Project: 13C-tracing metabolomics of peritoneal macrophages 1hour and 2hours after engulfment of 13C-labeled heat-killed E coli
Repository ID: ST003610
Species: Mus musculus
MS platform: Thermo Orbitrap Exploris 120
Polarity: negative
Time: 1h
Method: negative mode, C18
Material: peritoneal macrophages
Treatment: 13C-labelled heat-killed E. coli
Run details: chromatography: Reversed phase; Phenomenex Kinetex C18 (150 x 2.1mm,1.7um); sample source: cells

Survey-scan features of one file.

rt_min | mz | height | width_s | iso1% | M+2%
2.17 | 316.908 | 3.2e5 | 2 | - | -
2.17 | 474.879 | 3.2e5 | 1 | - | -
2.17 | 194.176 | 2.8e5 | 1 | - | -
2.17 | 419.283 | 2.8e5 | 3 | - | -
2.17 | 731.568 | 2.7e5 | 1 | - | -
2.17 | 127.040 | 2.7e5 | 2 | - | -
2.17 | 476.876 | 2.5e5 | 2 | - | -
2.17 | 790.539 | 2.2e5 | 8 | - | -
2.17 | 160.038 | 2.1e5 | 2 | - | -
2.17 | 665.448 | 2.1e5 | 2 | - | -
2.17 | 472.346 | 2.1e5 | 2 | - | -
2.17 | 490.892 | 2.0e5 | 2 | - | -
2.17 | 678.451 | 2.0e5 | 3 | - | -
2.17 | 427.190 | 2.0e5 | 8 | - | -
2.17 | 845.610 | 1.6e5 | 14 | - | -
2.17 | 129.056 | 1.6e5 | 5 | - | -
2.17 | 159.939 | 1.3e5 | 2 | - | -
2.17 | 843.595 | 1.3e5 | 2 | - | -
2.17 | 521.220 | 4.0e5 | 9 | - | -
2.17 | 93.824 | 2.5e5 | 3 | - | -
2.17 | 346.260 | 2.5e5 | 1 | - | -
2.17 | 367.269 | 2.2e5 | 5 | - | -
2.17 | 470.286 | 2.2e5 | 6 | - | -
2.17 | 183.139 | 1.9e5 | 4 | - | -
2.17 | 806.497 | 1.3e5 | 2 | - | -
2.17 | 540.328 | 1.0e5 | 3 | - | -
2.18 | 375.306 | 5.3e5 | 9 | - | -
2.18 | 367.271 | 2.5e5 | 2 | - | -
2.18 | 367.168 | 2.0e5 | 8 | - | -
2.18 | 361.242 | 1.9e5 | 5 | - | -
2.18 | 406.307 | 1.8e5 | 8 | - | -
2.18 | 363.274 | 1.8e5 | 7 | - | -
2.18 | 138.890 | 1.3e5 | 4 | - | -
2.18 | 228.991 | 1.0e5 | 2 | - | -
2.18 | 297.047 | 2.7e5 | 2 | - | -
2.19 | 307.200 | 5.5e5 | 10 | - | -
2.19 | 314.078 | 3.9e5 | 2 | - | -
2.19 | 479.321 | 3.9e5 | 2 | - | -
2.19 | 389.346 | 2.6e5 | 4 | - | -
2.19 | 385.154 | 2.0e5 | 4 | - | -
2.19 | 526.294 | 2.0e5 | 2 | - | -
2.19 | 793.536 | 1.4e5 | 2 | - | -
2.19 | 427.201 | 1.3e5 | 3 | - | -
2.19 | 509.261 | 5.4e5 | 12 | - | -
2.19 | 381.195 | 4.9e5 | 10 | - | -
2.19 | 578.302 | 3.7e5 | 1 | - | -
2.19 | 313.181 | 3.7e5 | 2 | - | -
2.19 | 588.330 | 2.8e5 | 1 | - | -
2.19 | 390.329 | 2.8e5 | 2 | - | -
2.19 | 579.412 | 2.6e5 | 2 | - | -
2.19 | 378.301 | 2.4e5 | 9 | - | -
2.19 | 626.347 | 2.1e5 | 3 | - | -
2.19 | 795.517 | 2.1e5 | 2 | - | -
2.19 | 395.239 | 2.0e5 | 7 | - | -
2.19 | 537.311 | 1.8e5 | 2 | - | -
2.19 | 841.576 | 1.8e5 | 5 | - | -
2.19 | 523.217 | 1.6e5 | 3 | - | -
2.19 | 468.234 | 1.6e5 | 3 | - | -
2.19 | 763.532 | 1.3e5 | 2 | - | -
2.19 | 87.801 | 1.1e5 | 7 | - | -
2.19 | 645.531 | 6.7e5 | 1 | 37 | -
2.19 | 403.325 | 5.2e5 | 14 | 29 | -
2.19 | 408.269 | 5.1e5 | 14 | - | -
2.19 | 469.293 | 4.6e5 | 9 | - | -
2.19 | 476.278 | 3.4e5 | 3 | - | -
2.19 | 339.236 | 3.4e5 | 7 | - | -
2.19 | 611.037 | 2.6e5 | 3 | - | -
2.19 | 612.331 | 2.2e5 | 3 | - | -
2.19 | 241.217 | 2.0e5 | 2 | - | -
2.19 | 390.294 | 1.8e5 | 2 | - | -
2.19 | 267.197 | 1.3e5 | 3 | - | -
2.20 | 535.413 | 9.6e5 | 10 | - | -
2.20 | 816.576 | 5.3e5 | 15 | - | -
2.20 | 363.185 | 3.2e5 | 11 | - | -
2.20 | 445.248 | 2.5e5 | 2 | - | -
2.20 | 442.266 | 2.1e5 | 4 | - | -
2.20 | 92.928 | 1.7e5 | 3 | - | -
2.20 | 491.191 | 1.6e5 | 3 | - | -
2.20 | 868.607 | 1.3e5 | 2 | - | -
2.20 | 325.133 | 1.1e5 | 2 | - | -
2.20 | 405.304 | 6.5e5 | 12 | - | -
2.20 | 776.560 | 1.6e5 | 4 | - | -
2.20 | 309.138 | 1.5e5 | 2 | - | -
2.21 | 815.487 | 1.0e6 | 2 | 56 | -
2.21 | 528.273 | 5.6e5 | 2 | - | -
2.21 | 457.211 | 3.5e5 | 8 | - | -
2.21 | 307.205 | 2.9e5 | 5 | - | -
2.21 | 590.446 | 2.9e5 | 2 | - | -
2.21 | 525.311 | 2.9e5 | 8 | - | -
2.21 | 842.591 | 2.1e5 | 8 | - | -
2.21 | 513.238 | 1.4e5 | 2 | - | -
2.21 | 451.291 | 9.0e5 | 12 | - | -
2.21 | 578.346 | 4.0e5 | 2 | - | -
2.21 | 481.302 | 3.3e5 | 12 | - | -
2.21 | 487.269 | 1.9e5 | 3 | - | -
2.21 | 495.300 | 1.6e5 | 4 | - | -
2.21 | 433.262 | 1.5e5 | 4 | - | -
2.21 | 554.302 | 1.3e5 | 1 | - | -
2.21 | 820.562 | 1.0e5 | 2 | - | -
2.22 | 585.528 | 3.9e5 | 6 | - | -
2.22 | 256.236 | 2.5e5 | 14 | - | -
2.22 | 487.419 | 1.8e5 | 2 | - | -
2.22 | 96.279 | 7.7e5 | 2 | - | -
2.22 | 653.358 | 7.1e5 | 6 | 62 | -
2.22 | 510.263 | 2.2e5 | 4 | - | -
2.22 | 501.220 | 2.1e5 | 3 | - | -
2.22 | 392.292 | 2.1e5 | 13 | - | -
2.22 | 241.181 | 1.4e5 | 2 | - | -
2.22 | 219.088 | 1.4e5 | 3 | - | -
2.22 | 91.305 | 1.4e5 | 6 | - | -
2.23 | 283.264 | 9.0e5 | 15 | - | -
2.23 | 313.239 | 8.7e5 | 2 | - | -
2.23 | 579.358 | 8.1e5 | 12 | 38 | 22
2.23 | 762.585 | 5.1e5 | 16 | 48 | -
2.23 | 597.368 | 5.0e5 | 11 | - | -
2.23 | 404.292 | 4.7e5 | 11 | - | -
2.23 | 782.498 | 3.6e5 | 9 | - | -
2.23 | 677.449 | 3.2e5 | 14 | - | -
2.23 | 387.294 | 3.0e5 | 12 | - | -
2.23 | 343.228 | 3.0e5 | 2 | - | -
2.23 | 345.283 | 2.4e5 | 9 | - | -
2.23 | 241.073 | 2.4e5 | 19 | - | -
2.23 | 611.329 | 2.1e5 | 12 | - | -
2.23 | 785.516 | 1.9e5 | 11 | - | -
2.23 | 348.266 | 1.9e5 | 10 | - | -
2.23 | 549.383 | 1.7e5 | 4 | - | -
2.23 | 435.164 | 1.6e5 | 2 | - | -
2.23 | 319.228 | 1.6e5 | 2 | - | -
2.23 | 76.300 | 1.5e5 | 6 | - | -
2.23 | 329.288 | 9.2e5 | 32 | - | -
2.23 | 97.328 | 8.8e5 | 15 | - | -
2.23 | 687.579 | 6.1e5 | 14 | 56 | -
2.23 | 779.590 | 5.8e5 | 7 | 65 | -
2.23 | 375.278 | 5.5e5 | 8 | - | -
2.23 | 343.267 | 3.8e5 | 2 | - | -
2.23 | 405.286 | 3.5e5 | 9 | - | -
2.23 | 612.387 | 3.2e5 | 4 | - | -
2.23 | 551.363 | 2.9e5 | 3 | - | -
2.23 | 455.277 | 2.6e5 | 4 | - | -
2.23 | 93.824 | 2.4e5 | 6 | - | -
2.23 | 941.427 | 2.3e5 | 1 | - | -
2.23 | 391.326 | 2.0e5 | 1 | - | -
2.23 | 403.252 | 1.9e5 | 3 | - | -
2.23 | 199.170 | 1.8e5 | 4 | - | -
2.23 | 237.098 | 1.7e5 | 5 | - | -
2.23 | 115.040 | 1.7e5 | 3 | - | -
2.23 | 758.579 | 1.5e5 | 9 | - | -
2.23 | 526.294 | 1.3e5 | 2 | - | -
2.23 | 547.422 | 4.6e5 | 11 | - | -
2.23 | 418.344 | 3.2e5 | 14 | - | -
2.23 | 439.183 | 2.9e5 | 2 | - | -
2.23 | 134.897 | 2.8e5 | 1 | - | -
2.23 | 613.560 | 2.5e5 | 7 | - | -
2.23 | 348.203 | 2.1e5 | 10 | - | -
2.24 | 404.328 | 1.7e5 | 2 | - | -
2.24 | 392.317 | 7.6e5 | 14 | - | -
2.24 | 93.612 | 6.6e5 | 1 | - | -
2.24 | 560.435 | 3.6e5 | 2 | - | -
2.24 | 369.267 | 2.8e5 | 5 | - | -
2.24 | 87.943 | 2.0e5 | 1 | - | -
2.24 | 515.235 | 2.0e5 | 11 | - | -
2.25 | 905.518 | 6.7e5 | 2 | 55 | -
2.25 | 611.384 | 6.0e5 | 9 | - | -
2.25 | 527.254 | 3.8e5 | 14 | - | -
2.25 | 561.438 | 2.9e5 | 5 | - | -
2.25 | 161.022 | 1.6e5 | 5 | - | -
2.25 | 128.010 | 1.6e5 | 2 | - | -
2.25 | 135.971 | 1.4e5 | 5 | - | -
2.25 | 735.981 | 4.5e5 | 1 | - | -
2.25 | 539.326 | 3.9e5 | 5 | - | -
2.25 | 197.155 | 3.7e5 | 2 | - | -
2.25 | 331.284 | 3.0e5 | 7 | - | -
2.25 | 90.059 | 2.3e5 | 8 | - | -
2.25 | 763.533 | 2.3e5 | 4 | - | -
2.25 | 343.181 | 1.8e5 | 1 | - | -
2.25 | 673.463 | 1.2e5 | 2 | - | -
2.26 | 702.597 | 7.5e5 | 11 | - | -
2.26 | 917.428 | 7.1e5 | 1 | 75 | -
2.26 | 855.501 | 5.9e5 | 3 | - | -
2.26 | 375.279 | 5.2e5 | 3 | - | -
2.26 | 91.057 | 4.6e5 | 1 | - | -
2.26 | 741.472 | 4.0e5 | 1 | - | -
2.26 | 87.009 | 2.6e5 | 3 | - | -
2.26 | 866.591 | 2.6e5 | 6 | - | -
2.26 | 460.283 | 2.3e5 | 2 | - | -
2.26 | 598.371 | 2.2e5 | 4 | - | -
2.26 | 97.327 | 2.1e5 | 13 | - | -
2.26 | 527.450 | 1.7e5 | 1 | - | -
2.26 | 453.284 | 1.6e5 | 2 | - | -
2.26 | 221.155 | 9.2e5 | 2 | - | -
2.26 | 345.244 | 3.6e5 | 2 | - | -
2.26 | 341.270 | 3.3e5 | 2 | - | -
2.26 | 783.501 | 2.0e5 | 4 | - | -
2.27 | 433.167 | 5.0e5 | 9 | - | -
2.27 | 678.453 | 2.7e5 | 10 | - | -
2.27 | 605.372 | 1.5e5 | 2 | - | -
2.27 | 96.503 | 6.6e5 | 2 | - | -
2.27 | 813.545 | 5.4e5 | 10 | - | -
2.28 | 762.530 | 4.3e5 | 7 | - | -
2.28 | 375.279 | 4.0e5 | 6 | - | -
2.28 | 717.471 | 3.7e5 | 1 | - | -
2.28 | 856.506 | 3.1e5 | 3 | - | -
2.28 | 330.292 | 2.8e5 | 9 | - | -
2.28 | 444.262 | 2.2e5 | 4 | - | -
2.28 | 121.030 | 2.1e5 | 2 | - | -
2.28 | 785.670 | 1.9e5 | 3 | - | -
2.28 | 475.382 | 1.7e5 | 3 | - | -
2.28 | 93.725 | 9.9e5 | 2 | - | -
2.28 | 849.538 | 9.7e5 | 2 | 45 | -
2.28 | 93.836 | 4.5e5 | 2 | - | -
2.28 | 723.516 | 3.3e5 | 14 | - | -
2.28 | 749.532 | 2.4e5 | 3 | - | -
2.28 | 413.231 | 1.8e5 | 3 | - | -
2.28 | 88.279 | 8.7e5 | 1 | - | -
2.28 | 515.450 | 7.6e5 | 2 | 41 | -
2.28 | 750.545 | 5.2e5 | 20 | - | -
2.28 | 491.360 | 3.2e5 | 6 | - | -
2.28 | 389.338 | 3.0e5 | 5 | - | -
2.28 | 395.293 | 2.3e5 | 4 | - | -
2.28 | 519.258 | 2.3e5 | 3 | - | -
2.28 | 297.280 | 1.6e5 | 3 | - | -
2.28 | 284.268 | 1.5e5 | 2 | - | -
2.28 | 614.563 | 1.1e5 | 2 | - | -
2.29 | 389.287 | 5.6e5 | 5 | - | -
2.29 | 417.172 | 5.2e5 | 6 | - | -
2.29 | 534.355 | 4.3e5 | 3 | - | -
2.29 | 831.503 | 4.3e5 | 2 | - | -
2.29 | 593.873 | 3.4e5 | 3 | - | -
2.29 | 343.995 | 2.9e5 | 9 | - | -
2.29 | 345.174 | 2.7e5 | 8 | - | -
2.29 | 671.465 | 2.5e5 | 9 | - | -
2.29 | 390.330 | 2.5e5 | 7 | - | -
2.29 | 97.579 | 2.0e5 | 9 | - | -
2.29 | 415.211 | 2.0e5 | 11 | - | -
2.29 | 171.103 | 1.7e5 | 9 | - | -
2.29 | 345.283 | 1.5e5 | 4 | - | -
2.29 | 734.498 | 8.9e5 | 9 | - | -
2.29 | 381.260 | 6.4e5 | 15 | - | -
2.29 | 423.112 | 3.6e5 | 2 | - | -
2.29 | 399.252 | 3.2e5 | 4 | - | -
2.29 | 435.164 | 2.5e5 | 4 | - | -
2.29 | 135.971 | 2.1e5 | 3 | - | -
2.29 | 82.610 | 1.7e5 | 1 | - | -
2.30 | 96.615 | 7.2e5 | 1 | - | -
2.30 | 437.128 | 6.7e5 | 2 | - | -
2.30 | 65.015 | 3.8e5 | 1 | - | -
2.30 | 369.268 | 3.4e5 | 4 | - | -
2.30 | 166.994 | 3.3e5 | 17 | - | -
2.30 | 285.244 | 2.1e5 | 4 | - | -
2.30 | 101.024 | 2.0e5 | 2 | - | -
2.30 | 413.084 | 3.1e5 | 2 | - | -
2.30 | 604.462 | 2.8e5 | 1 | - | -
2.30 | 455.278 | 1.9e5 | 2 | - | -
2.30 | 392.292 | 1.5e5 | 2 | - | -
2.30 | 71.014 | 1.5e5 | 4 | - | -
2.31 | 724.484 | 2.5e5 | 6 | - | -
2.31 | 711.980 | 2.5e5 | 4 | - | -
2.31 | 792.554 | 2.0e5 | 5 | - | -
2.31 | 380.248 | 1.8e5 | 2 | - | -
2.31 | 128.035 | 1.3e5 | 2 | - | -
2.31 | 790.539 | 3.4e5 | 4 | - | -
2.31 | 299.099 | 2.2e5 | 2 | - | -
2.31 | 461.349 | 1.5e5 | 2 | - | -
2.32 | 203.082 | 7.4e5 | 24 | - | -
2.32 | 85.612 | 7.2e5 | 2 | - | -
2.32 | 867.540 | 5.8e5 | 2 | - | -
2.32 | 735.501 | 4.9e5 | 6 | - | -
2.32 | 781.503 | 4.2e5 | 1 | - | -
2.32 | 790.553 | 3.0e5 | 6 | - | -
2.32 | 529.466 | 2.5e5 | 2 | - | -
2.32 | 799.547 | 2.3e5 | 2 | - | -
2.32 | 98.506 | 1.0e5 | 2 | - | -
2.32 | 165.041 | 9.1e5 | 2 | - | -
2.32 | 452.279 | 8.8e5 | 3 | 20 | -
2.32 | 423.074 | 7.2e5 | 1 | 23 | 43
2.32 | 823.549 | 3.8e5 | 2 | - | -
2.32 | 614.358 | 3.3e5 | 6 | - | -
2.32 | 933.549 | 2.8e5 | 1 | 94 | -
2.32 | 411.234 | 2.8e5 | 8 | - | -
2.32 | 736.484 | 2.1e5 | 2 | - | -
2.32 | 912.569 | 1.8e5 | 2 | - | -
2.32 | 595.371 | 1.6e5 | 4 | - | -
2.32 | 712.486 | 3.8e5 | 3 | - | -
2.32 | 722.973 | 2.9e5 | 10 | - | -
2.32 | 459.255 | 2.5e5 | 2 | - | -
2.32 | 654.461 | 1.9e5 | 4 | - | -
2.33 | 632.494 | 8.3e5 | 2 | 46 | -
2.33 | 248.080 | 7.6e5 | 16 | - | -
2.33 | 93.021 | 2.1e5 | 20 | - | -
2.33 | 87.393 | 1.6e5 | 5 | - | -
2.33 | 473.349 | 1.5e5 | 1 | - | -
2.33 | 78.919 | 6.9e5 | 49 | - | -
2.33 | 630.477 | 6.2e5 | 1 | - | -
2.33 | 723.478 | 4.8e5 | 6 | - | -
2.33 | 710.471 | 4.6e5 | 7 | - | -
2.33 | 671.448 | 3.3e5 | 8 | - | -
2.33 | 725.493 | 2.7e5 | 6 | - | -
2.33 | 618.485 | 2.6e5 | 4 | - | -
2.34 | 204.881 | 1.0e6 | 1 | - | -
2.34 | 205.132 | 5.8e5 | 2 | - | -
2.34 | 291.200 | 5.5e5 | 4 | - | -
2.34 | 697.463 | 5.1e5 | 8 | 73 | -
2.34 | 807.518 | 5.0e5 | 2 | - | -
2.34 | 699.980 | 3.5e5 | 6 | - | -
2.34 | 65.014 | 3.0e5 | 2 | - | -
2.34 | 110.976 | 2.6e5 | 9 | - | -
2.34 | 367.254 | 2.4e5 | 5 | - | -
2.34 | 68.996 | 2.1e5 | 5 | - | -
2.34 | 680.471 | 4.3e5 | 6 | 71 | -
2.34 | 236.096 | 4.1e5 | 4 | - | -
2.34 | 91.727 | 3.9e5 | 1 | - | -
2.34 | 685.461 | 3.5e5 | 4 | - | -
2.34 | 698.972 | 2.6e5 | 6 | - | -
2.34 | 721.502 | 2.5e5 | 4 | - | -
2.34 | 370.262 | 2.4e5 | 2 | - | -
2.34 | 564.250 | 2.1e5 | 8 | - | -
2.34 | 611.329 | 2.1e5 | 4 | - | -
2.34 | 773.634 | 1.9e5 | 3 | - | -
2.35 | 710.973 | 4.4e5 | 5 | 52 | -
2.35 | 712.989 | 4.2e5 | 3 | - | -
2.35 | 565.245 | 3.2e5 | 5 | - | -
2.35 | 673.463 | 2.6e5 | 15 | 125 | -
2.35 | 309.174 | 2.2e5 | 5 | - | -
2.35 | 256.236 | 1.8e5 | 6 | - | -
2.35 | 757.502 | 9.2e5 | 1 | - | -
2.35 | 88.391 | 9.0e5 | 2 | - | -
2.35 | 379.244 | 7.3e5 | 14 | - | -
2.35 | 326.188 | 6.0e5 | 8 | - | -
2.35 | 94.060 | 5.0e5 | 2 | - | -
2.35 | 687.479 | 4.3e5 | 5 | - | -
2.35 | 686.471 | 3.2e5 | 3 | - | -
2.35 | 381.241 | 2.9e5 | 5 | - | -
2.35 | 605.406 | 2.7e5 | 2 | - | -
2.35 | 180.034 | 1.8e5 | 5 | - | -
2.36 | 851.553 | 6.4e5 | 2 | 66 | -
2.36 | 723.497 | 6.0e5 | 12 | 40 | -
2.36 | 135.945 | 5.4e5 | 18 | - | -
2.36 | 312.172 | 5.3e5 | 18 | - | -
2.36 | 684.957 | 4.2e5 | 6 | - | -
2.36 | 365.249 | 3.9e5 | 3 | - | -
2.36 | 768.491 | 2.0e5 | 2 | - | -
2.36 | 97.579 | 1.6e5 | 2 | - | -
2.36 | 126.965 | 7.4e5 | 56 | - | -
2.36 | 98.395 | 3.0e5 | 5 | - | -
2.36 | 147.959 | 1.8e5 | 7 | - | -
2.36 | 220.886 | 1.7e5 | 1 | - | -
2.36 | 444.261 | 1.6e5 | 1 | - | -
2.37 | 807.501 | 5.9e5 | 2 | 76 | -
2.37 | 185.028 | 5.8e5 | 21 | - | -
2.37 | 699.478 | 3.8e5 | 9 | 70 | -
2.37 | 687.980 | 3.4e5 | 4 | - | -
2.37 | 419.169 | 2.8e5 | 5 | - | -
2.37 | 699.497 | 2.0e5 | 5 | - | -
2.37 | 686.972 | 1.8e5 | 3 | - | -
2.37 | 747.518 | 8.7e5 | 6 | - | -
2.37 | 397.254 | 6.8e5 | 15 | - | -
2.37 | 383.257 | 3.7e5 | 2 | - | -
2.37 | 711.477 | 3.5e5 | 7 | - | -
2.37 | 409.291 | 3.5e5 | 1 | - | -
2.37 | 478.294 | 3.4e5 | 4 | - | -
2.37 | 402.142 | 3.3e5 | 6 | - | -
2.37 | 87.009 | 3.0e5 | 23 | - | -
2.37 | 601.355 | 2.7e5 | 6 | - | -
2.37 | 266.151 | 2.5e5 | 9 | - | -
2.37 | 330.292 | 2.3e5 | 4 | - | -
2.37 | 161.022 | 1.6e5 | 1 | - | -
2.37 | 85.294 | 1.1e5 | 2 | - | -
2.37 | 344.170 | 4.9e5 | 15 | - | -
2.37 | 602.482 | 4.6e5 | 2 | - | -
2.37 | 213.186 | 3.6e5 | 3 | - | -
2.37 | 88.004 | 2.7e5 | 5 | - | -
2.37 | 783.518 | 2.6e5 | 3 | - | -
2.37 | 688.581 | 1.8e5 | 2 | - | -
2.37 | 701.513 | 1.5e5 | 2 | - | -
2.38 | 895.444 | 4.1e5 | 2 | 82 | -
2.38 | 88.614 | 4.0e5 | 1 | - | -
2.38 | 198.881 | 3.2e5 | 1 | - | -
2.38 | 389.286 | 2.9e5 | 5 | - | -
2.38 | 505.375 | 4.9e5 | 2 | - | -
2.38 | 97.328 | 3.6e5 | 1 | - | -
2.38 | 800.534 | 3.0e5 | 2 | - | -
2.38 | 744.490 | 2.5e5 | 1 | - | -
2.38 | 335.236 | 2.3e5 | 3 | - | -
2.38 | 455.278 | 1.8e5 | 2 | - | -
2.39 | 271.228 | 9.2e5 | 2 | - | -
2.39 | 299.259 | 6.7e5 | 2 | - | -
2.39 | 96.839 | 3.7e5 | 1 | - | -
2.39 | 877.570 | 2.9e5 | 1 | - | -
2.39 | 91.505 | 2.9e5 | 3 | - | -
2.39 | 92.614 | 2.4e5 | 2 | - | -
2.39 | 921.459 | 2.2e5 | 2 | - | -
2.39 | 763.532 | 2.1e5 | 5 | - | -
2.39 | 308.198 | 1.4e5 | 3 | - | -
2.39 | 563.249 | 6.1e5 | 28 | - | -
2.39 | 137.941 | 2.8e5 | 13 | - | -
2.39 | 87.393 | 1.8e5 | 9 | - | -
2.39 | 327.180 | 1.5e5 | 4 | - | -
2.40 | 95.616 | 3.3e5 | 2 | - | -
2.40 | 517.261 | 3.1e5 | 8 | - | -
2.40 | 724.987 | 2.2e5 | 3 | - | -
